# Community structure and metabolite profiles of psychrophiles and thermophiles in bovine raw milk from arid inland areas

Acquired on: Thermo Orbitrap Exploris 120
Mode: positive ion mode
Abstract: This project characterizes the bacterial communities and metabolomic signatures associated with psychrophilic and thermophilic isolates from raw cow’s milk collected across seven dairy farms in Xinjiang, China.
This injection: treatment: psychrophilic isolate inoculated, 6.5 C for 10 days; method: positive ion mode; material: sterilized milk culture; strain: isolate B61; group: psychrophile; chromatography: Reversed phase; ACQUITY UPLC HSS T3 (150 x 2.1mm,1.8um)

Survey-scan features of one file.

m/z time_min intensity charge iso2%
509.236 6.16 2.8e5 1 -
532.313 6.16 8.0e4 - -
417.241 6.16 7.1e4 - -
445.341 6.16 6.9e4 - -
293.211 6.16 6.0e4 - -
159.969 6.16 5.5e4 - -
600.470 6.16 5.4e4 - -
184.002 6.16 5.4e4 - -
323.221 6.16 5.4e4 - -
295.243 6.16 5.1e4 - -
221.994 6.16 4.5e4 - -
332.095 6.16 4.2e4 - -
237.185 6.17 1.3e5 - -
299.259 6.17 1.2e5 - -
331.304 6.17 8.8e4 - -
559.518 6.17 7.9e4 - -
833.518 6.17 7.2e4 - -
175.148 6.17 5.1e4 - -
334.115 6.17 4.1e4 - -
368.353 6.17 2.1e5 - -
407.848 6.17 1.5e5 - -
487.298 6.17 1.5e5 - -
112.021 6.17 1.2e5 - -
231.124 6.17 7.8e4 - -
270.243 6.17 6.6e4 - -
283.228 6.17 4.5e4 - -
326.379 6.18 3.1e5 - -
299.062 6.18 1.3e5 - -
884.546 6.18 9.3e4 - -
244.191 6.18 8.2e4 - -
263.237 6.18 7.8e4 - -
722.482 6.18 7.6e4 - -
407.332 6.18 7.1e4 - -
277.216 6.18 6.7e4 - -
191.180 6.18 6.6e4 - -
700.645 6.18 5.7e4 - -
549.488 6.18 5.5e4 - -
815.640 6.18 4.9e4 - -
249.184 6.18 4.5e4 - -
445.368 6.18 4.5e4 - -
108.081 6.18 4.4e4 - -
140.986 6.18 4.1e4 - -
350.342 6.18 2.2e5 - -
533.360 6.18 1.0e5 - -
883.544 6.18 9.5e4 - -
224.063 6.18 8.6e4 - -
715.511 6.18 8.3e4 - -
309.258 6.18 7.9e4 - -
305.210 6.18 7.5e4 - -
315.197 6.18 7.3e4 - -
189.081 6.18 6.2e4 - -
137.108 6.18 5.3e4 - -
129.066 6.19 6.4e4 - -
144.066 6.19 6.2e4 - -
447.100 6.19 1.7e5 1 -
379.368 6.19 8.5e4 - -
687.496 6.19 6.4e4 - -
903.565 6.20 7.8e4 - -
734.570 6.20 7.7e4 - -
801.621 6.20 7.3e4 - -
718.449 6.20 7.3e4 - -
128.071 6.20 5.1e4 - -
812.616 6.20 8.0e4 - -
556.443 6.20 7.3e4 - -
701.508 6.20 7.0e4 - -
682.635 6.20 6.9e4 - -
211.170 6.20 5.2e4 - -
386.327 6.21 3.8e5 1 -
595.156 6.21 7.4e4 - -
774.640 6.21 5.9e4 - -
596.168 6.21 5.7e4 - -
333.205 6.21 4.8e4 - -
398.341 6.21 3.3e5 - -
532.356 6.21 2.8e5 - -
309.327 6.21 1.4e5 - -
586.397 6.21 1.4e5 - -
298.347 6.21 1.4e5 - -
334.276 6.21 1.1e5 - -
337.275 6.21 9.5e4 - -
768.554 6.21 8.2e4 - -
547.473 6.21 8.1e4 - -
468.390 6.21 7.6e4 - -
186.186 6.21 6.8e4 - -
304.300 6.21 5.5e4 - -
187.094 6.21 5.0e4 - -
402.394 6.22 3.8e5 1 -
414.395 6.22 1.9e5 - -
608.379 6.22 1.6e5 - -
338.392 6.22 1.3e5 - -
748.621 6.22 9.2e4 - -
281.248 6.22 8.1e4 - -
132.531 6.22 7.8e4 - -
520.140 6.22 7.1e4 - -
200.201 6.22 5.8e4 - -
226.952 6.22 8.9e4 - -
418.337 6.22 6.7e4 - -
600.507 6.22 5.9e4 - -
256.227 6.22 4.6e4 - -
251.150 6.23 2.3e5 - -
224.989 6.23 1.6e5 - -
